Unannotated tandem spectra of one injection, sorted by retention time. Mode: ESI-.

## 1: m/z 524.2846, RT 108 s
61.985  11%
134.045  11%
179.145  11%
181.156  32%
214.044  11%
224.171  21%
225.129  11%
225.141  11%
229.193  11%
255.238  11%
283.225  11%
283.239  53%
327.232  100%
349.078  11%
450.285  11%

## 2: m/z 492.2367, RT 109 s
59.008  6%
61.985  23%
78.961  6%
98.027  11%
110.984  6%
129.053  6%
134.050  6%
140.009  6%
152.998  6%
167.006  11%
167.017  17%
192.048  11%
196.040  17%
212.065  6%
224.069  11%
239.235  6%
244.090  6%
267.228  6%
376.037  11%
407.251  100%
408.253  11%
418.310  11%

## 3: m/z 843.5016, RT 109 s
59.011  3%
61.989  4%
141.020  7%
255.231  2%
279.226  2%
281.251  14%
506.322  2%
768.527  10%
768.550  5%
769.555  79%
769.641  2%
770.565  100%
783.577  2%
784.486  2%
793.568  3%
843.504  5%

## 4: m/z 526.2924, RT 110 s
61.987  76%
129.048  26%
155.044  26%
160.841  26%
285.267  50%
301.216  26%
327.219  26%
329.240  100%
353.062  26%
375.022  26%

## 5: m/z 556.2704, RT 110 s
44.996  17%
59.013  17%
196.035  17%
259.242  32%
281.244  48%
303.224  64%
329.240  32%
331.245  17%
353.041  48%
353.059  17%
354.052  17%
365.123  17%
375.022  17%
376.032  17%
393.971  32%
393.982  17%
417.239  32%
475.988  32%
476.013  17%
506.319  17%
535.997  48%
556.274  100%

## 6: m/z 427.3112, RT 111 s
59.013  8%
61.991  100%
74.027  5%
111.058  5%
115.037  8%
117.956  5%
121.033  5%
129.054  19%
129.097  5%
130.057  8%
130.089  5%
169.093  5%
169.101  5%
192.048  5%
280.295  8%
287.147  10%
292.308  8%
349.323  23%
353.035  8%
381.306  8%
391.004  10%
393.313  10%

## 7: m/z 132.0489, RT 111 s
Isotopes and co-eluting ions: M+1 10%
99.925  100%

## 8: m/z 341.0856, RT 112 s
59.017  55%
61.988  14%
94.980  27%
95.936  27%
96.938  14%
115.034  14%
121.028  14%
129.051  14%
139.988  14%
146.074  14%
211.012  14%
239.017  27%
239.026  27%
279.050  14%
279.259  14%
281.249  14%
341.088  100%

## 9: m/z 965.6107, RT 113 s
63.959  11%
129.054  22%
132.047  22%
148.039  11%
168.062  11%
172.995  11%
178.047  11%
179.034  33%
179.044  11%
180.017  100%
180.064  11%
206.007  22%
283.241  11%
327.224  11%
746.510  11%
770.554  33%
770.577  22%
770.620  11%
771.548  22%
771.580  22%
784.565  11%
849.542  33%

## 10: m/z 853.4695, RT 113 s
61.987  19%
92.928  4%
94.928  3%
121.026  7%
255.235  3%
281.242  3%
303.236  4%
329.248  4%
716.511  4%
717.520  15%
771.572  7%
776.556  4%
778.562  13%
779.582  100%
780.532  4%
780.559  4%
780.594  14%
792.539  4%
792.555  4%
794.546  6%
803.570  6%
803.606  7%

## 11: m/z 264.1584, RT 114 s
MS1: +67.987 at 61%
59.014  67%
61.990  100%
63.960  33%
178.049  33%
222.007  33%
244.130  67%

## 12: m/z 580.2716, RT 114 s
168.011  40%
168.041  20%
281.244  100%
283.248  20%
327.224  40%
506.325  60%
506.350  20%

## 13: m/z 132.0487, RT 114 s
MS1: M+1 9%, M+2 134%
41.997  100%

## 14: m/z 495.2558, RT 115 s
78.958  100%
129.053  100%
216.072  100%
327.226  100%
406.109  100%
437.278  100%
495.250  100%

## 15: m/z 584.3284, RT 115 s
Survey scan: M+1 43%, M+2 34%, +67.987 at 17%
61.987  67%
281.249  33%
283.241  67%
286.117  33%
303.233  100%
327.231  67%

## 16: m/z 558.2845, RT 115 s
115.040  20%
129.056  40%
168.066  20%
270.061  20%
281.249  40%
305.253  60%
333.286  100%
365.284  20%
377.278  20%
558.280  60%

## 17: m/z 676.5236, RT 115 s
227.197  100%
229.190  14%
241.210  43%
242.219  14%
255.107  29%
255.235  29%
281.251  29%
305.246  14%
405.260  14%
452.269  14%
578.094  14%
598.398  14%

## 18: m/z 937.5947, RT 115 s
63.960  16%
119.948  16%
129.050  16%
132.044  16%
141.013  32%
169.013  16%
179.038  80%
180.006  32%
180.013  80%
180.038  16%
227.197  16%
676.436  16%
676.466  16%
676.499  32%
676.524  48%
698.493  16%
742.507  16%
742.553  16%
744.515  16%
821.526  80%
821.562  32%
937.596  100%

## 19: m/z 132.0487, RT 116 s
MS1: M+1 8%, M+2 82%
131.038  100%

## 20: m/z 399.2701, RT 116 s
59.014  67%
74.025  33%
111.057  33%
121.025  33%
124.036  33%
226.148  33%
252.260  33%
253.136  33%
255.224  33%
293.294  33%
302.068  33%
319.276  67%
321.293  100%
339.230  33%
353.273  67%
365.260  33%
365.276  67%

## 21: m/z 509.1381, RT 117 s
59.016  6%
61.989  13%
114.041  13%
121.026  6%
129.050  6%
152.993  26%
169.099  13%
174.064  13%
255.112  13%
255.233  13%
281.058  13%
281.251  100%
283.265  13%
284.266  13%
287.140  43%
311.072  13%
311.089  13%
355.068  13%
365.118  13%
393.299  13%
408.269  19%
422.259  13%

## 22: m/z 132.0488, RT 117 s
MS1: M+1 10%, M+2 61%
42.000  100%

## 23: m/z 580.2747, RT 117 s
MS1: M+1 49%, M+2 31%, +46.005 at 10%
78.963  12%
152.994  6%
168.000  6%
168.010  18%
168.039  6%
171.094  6%
201.109  12%
229.195  6%
270.037  6%
270.051  6%
281.244  70%
281.267  6%
283.236  18%
327.229  29%
335.308  12%
379.298  6%
413.213  6%
506.290  12%
506.331  100%
580.279  23%

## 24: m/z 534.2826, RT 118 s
44.997  14%
61.987  7%
115.032  7%
168.008  7%
253.216  7%
281.251  100%
282.244  7%
287.140  14%
309.283  27%
349.325  14%
375.024  7%
427.310  7%
449.247  7%
488.286  7%

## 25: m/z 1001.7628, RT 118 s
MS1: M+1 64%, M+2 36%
242.173  5%
281.251  26%
506.334  2%
770.572  100%
771.579  9%
1001.763  3%

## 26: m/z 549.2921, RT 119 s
61.989  33%
62.966  33%
171.105  33%
303.224  33%
385.243  33%
464.316  100%
513.295  33%
549.290  100%

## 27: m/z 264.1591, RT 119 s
61.982  50%
61.991  100%
136.019  50%
204.011  50%

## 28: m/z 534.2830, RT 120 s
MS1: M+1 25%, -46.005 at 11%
45.000  10%
61.989  5%
168.001  5%
168.042  5%
180.993  10%
192.049  5%
278.280  5%
281.249  100%
287.135  5%
309.258  5%
309.285  21%
335.287  5%
335.303  10%
335.318  5%
379.281  5%
379.295  10%
435.227  5%
449.271  5%
534.284  10%

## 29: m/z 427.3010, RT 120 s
59.013  19%
61.988  100%
111.055  19%
123.061  9%
129.054  9%
169.097  9%
196.036  9%
265.073  9%
292.294  28%
292.306  9%
321.331  9%
349.333  68%
381.284  9%
381.309  19%
393.291  19%
393.310  89%
393.335  9%
394.319  9%
427.307  9%

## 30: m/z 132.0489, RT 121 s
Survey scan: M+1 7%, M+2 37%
77.037  100%

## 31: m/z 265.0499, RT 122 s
42.004  5%
59.011  5%
61.991  35%
77.041  18%
79.956  5%
80.970  5%
96.958  100%
103.053  5%
115.043  9%
121.029  48%
149.083  5%
176.001  5%
191.054  5%

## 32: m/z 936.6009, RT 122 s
63.960  8%
132.042  8%
141.015  8%
148.038  8%
170.047  8%
177.053  8%
179.031  93%
180.028  15%
266.285  8%
335.300  47%
335.318  15%
367.288  8%
379.281  15%
379.306  23%
717.531  8%
742.534  31%
743.522  8%
744.557  8%
767.537  8%
792.543  15%
821.514  15%
936.598  100%

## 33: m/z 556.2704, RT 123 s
44.998  40%
168.000  20%
259.237  20%
270.028  20%
281.242  20%
302.304  20%
303.236  100%
304.240  20%
328.226  20%
331.257  20%
359.280  20%
393.971  20%
410.965  20%
506.297  20%
535.978  20%
536.010  20%
556.277  60%

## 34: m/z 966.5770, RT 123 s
132.050  33%
141.020  33%
179.025  33%
180.019  100%
181.020  33%
303.226  67%
359.283  33%
475.991  33%
716.511  33%
725.499  33%
726.490  33%
770.588  67%
771.579  33%
772.559  33%
772.602  67%
849.542  33%
850.538  100%

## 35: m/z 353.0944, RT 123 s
79.958  66%
80.966  26%
93.036  100%
155.988  13%
165.049  13%
184.065  13%
195.048  66%
197.065  13%
245.103  13%
271.085  39%
272.083  26%
272.099  13%
273.087  39%
274.096  13%
289.081  13%
325.059  26%

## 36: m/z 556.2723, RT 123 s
44.999  16%
168.004  16%
259.240  33%
270.038  16%
281.249  33%
287.273  16%
301.157  16%
303.234  100%
331.250  16%
353.043  16%
475.979  16%
506.316  16%
515.979  16%
535.975  16%

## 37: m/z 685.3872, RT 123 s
78.958  50%
168.044  100%
253.214  100%
267.228  100%
267.242  50%
279.224  50%
281.242  100%
303.204  50%
303.226  50%
403.248  50%
435.236  50%
556.250  50%
619.329  50%
635.413  50%
635.438  50%
649.262  50%
649.352  50%
683.328  50%

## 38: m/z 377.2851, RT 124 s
59.014  100%
101.026  50%
111.057  50%
115.044  50%
147.045  50%
307.262  50%
333.130  50%

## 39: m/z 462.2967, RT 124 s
59.011  4%
61.987  9%
78.956  9%
140.011  13%
152.991  4%
153.007  4%
165.056  9%
168.046  9%
172.074  9%
196.036  50%
255.231  9%
265.247  9%
269.248  4%
274.010  4%
281.235  4%
282.249  9%
282.256  4%
287.135  4%
401.242  9%
401.253  4%
419.262  4%
462.293  100%

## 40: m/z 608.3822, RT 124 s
61.984  20%
196.027  20%
255.224  20%
270.070  20%
281.244  80%
283.244  20%
309.283  40%
309.295  20%
327.237  40%
329.238  40%
462.260  20%
462.296  60%
462.311  20%
534.314  60%
534.352  100%
534.375  40%
608.387  40%

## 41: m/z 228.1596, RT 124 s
61.985  67%
69.010  67%
71.991  33%
77.041  33%
79.958  100%
146.020  33%
148.021  67%
148.030  33%

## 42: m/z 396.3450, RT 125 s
59.009  33%
61.987  67%
74.022  100%
74.029  33%
186.122  33%
296.293  33%
396.345  33%

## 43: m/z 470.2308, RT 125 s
61.991  100%
307.274  100%
351.271  100%
352.341  50%
385.246  50%
397.230  50%

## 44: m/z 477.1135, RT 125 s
74.008  20%
78.956  20%
120.974  20%
121.026  40%
192.051  100%
255.116  20%
281.249  20%
287.137  20%
351.247  20%
470.227  20%

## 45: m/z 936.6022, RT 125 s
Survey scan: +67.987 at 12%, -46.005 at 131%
94.930  4%
121.025  13%
121.031  9%
151.037  4%
165.059  9%
176.033  4%
179.031  64%
180.004  4%
742.508  9%
742.576  9%
744.550  100%
745.547  9%
805.591  9%
806.576  9%
880.470  9%
880.611  72%
881.483  9%
881.533  9%
881.567  9%
881.592  18%
881.629  9%
936.598  48%

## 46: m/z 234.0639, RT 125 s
41.015  67%
41.999  33%
64.004  33%
65.997  33%
89.019  33%
91.049  33%
93.042  33%
95.006  33%
95.017  67%
118.005  33%
120.059  33%
121.029  33%
122.019  33%
122.036  67%
122.070  33%
123.043  33%
145.018  33%
147.030  100%
147.047  33%
147.079  33%
150.030  33%
191.052  67%

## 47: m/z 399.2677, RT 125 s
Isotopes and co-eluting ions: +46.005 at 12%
42.000  10%
59.015  5%
61.987  5%
74.023  20%
98.020  5%
111.051  5%
115.031  5%
121.025  5%
121.034  15%
139.048  5%
252.263  5%
253.134  5%
255.228  10%
264.273  15%
267.170  5%
293.287  5%
307.274  10%
309.290  10%
321.288  100%
322.286  5%
353.278  25%
365.274  33%

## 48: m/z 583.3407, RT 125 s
61.983  50%
264.271  50%
281.251  50%
285.120  50%
305.072  50%
321.293  100%
353.270  50%
379.292  50%
495.157  100%
509.340  100%

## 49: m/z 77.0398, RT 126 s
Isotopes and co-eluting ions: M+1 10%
59.968  100%

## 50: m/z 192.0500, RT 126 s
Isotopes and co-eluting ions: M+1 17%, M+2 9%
66.001  13%
71.988  27%
74.005  100%
79.016  7%
91.036  7%
91.056  7%
106.026  13%
106.039  13%
117.036  13%
120.041  7%
121.025  7%
134.024  40%
136.024  13%
177.019  13%

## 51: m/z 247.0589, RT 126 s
59.016  100%
72.991  100%
103.059  100%
119.054  100%
147.038  100%
147.045  100%
148.035  50%
165.052  100%

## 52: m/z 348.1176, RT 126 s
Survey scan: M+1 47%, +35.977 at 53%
82.040  20%
216.041  20%
216.076  100%

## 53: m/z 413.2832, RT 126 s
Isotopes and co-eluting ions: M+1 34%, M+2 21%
59.012  10%
74.025  19%
99.027  10%
111.054  19%
238.245  19%
238.266  10%
266.285  19%
279.275  10%
295.278  19%
307.272  100%
307.304  10%
335.300  29%
335.321  29%
339.251  19%
339.267  19%
351.255  10%
367.285  10%
367.299  10%
379.281  10%

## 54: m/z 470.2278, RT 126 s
61.990  100%
80.963  33%
121.025  33%
192.051  67%
242.169  33%
250.254  33%
307.272  67%
335.287  67%
339.254  33%
351.266  100%
379.295  33%
385.240  33%
470.230  33%

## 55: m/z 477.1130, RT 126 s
74.005  33%
78.958  33%
158.025  33%
174.055  33%
192.046  100%
281.249  100%
284.245  33%
339.160  33%
351.261  33%
367.290  33%
385.232  33%
470.325  33%

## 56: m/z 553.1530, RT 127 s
57.976  50%
61.988  50%
148.062  50%
165.045  50%
224.076  50%
255.226  100%
287.133  50%
302.080  50%
327.227  50%
328.224  50%
340.189  50%
340.284  100%
356.261  50%
365.107  50%
409.232  50%

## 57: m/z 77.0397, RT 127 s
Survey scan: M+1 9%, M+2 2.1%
59.967  100%

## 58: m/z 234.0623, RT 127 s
117.044  33%
119.021  33%
120.018  33%
145.052  67%
147.025  33%
148.040  100%
162.037  33%
162.048  67%
164.036  33%
175.024  33%
191.044  67%

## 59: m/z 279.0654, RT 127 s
77.042  100%
91.053  50%
121.031  100%
234.157  50%

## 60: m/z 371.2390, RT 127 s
59.012  20%
74.008  100%
74.019  20%
74.026  60%
111.061  20%
121.025  20%
171.050  20%
192.049  60%
293.251  40%
325.255  20%

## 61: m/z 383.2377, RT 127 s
59.016  100%
74.026  100%
88.022  50%
165.061  50%
293.265  100%
305.258  100%

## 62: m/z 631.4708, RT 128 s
152.988  33%
253.210  33%
303.243  100%
377.235  33%
395.261  33%
631.463  67%

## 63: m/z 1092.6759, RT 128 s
121.028  13%
192.046  6%
289.096  13%
333.104  13%
716.527  100%
717.520  13%
770.573  6%
778.543  13%
778.578  72%
778.602  13%
778.625  13%
779.535  6%
779.567  6%
802.603  6%
852.514  13%
852.576  63%
852.609  36%
852.629  6%
853.594  6%

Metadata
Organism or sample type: Homo sapiens
MS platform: ABI Sciex 6600 TripleTOF
Preparation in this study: Cells washed with PBS, extracted with cold methanol/acetonitrile (1:1), dried, redissolved in acetonitrile/water; HILIC (BEH Amide) with ammonium acetate/hydroxide and acetonitrile gradient; AB Sciex 6600 TripleTOF, positive and negative modes.
Study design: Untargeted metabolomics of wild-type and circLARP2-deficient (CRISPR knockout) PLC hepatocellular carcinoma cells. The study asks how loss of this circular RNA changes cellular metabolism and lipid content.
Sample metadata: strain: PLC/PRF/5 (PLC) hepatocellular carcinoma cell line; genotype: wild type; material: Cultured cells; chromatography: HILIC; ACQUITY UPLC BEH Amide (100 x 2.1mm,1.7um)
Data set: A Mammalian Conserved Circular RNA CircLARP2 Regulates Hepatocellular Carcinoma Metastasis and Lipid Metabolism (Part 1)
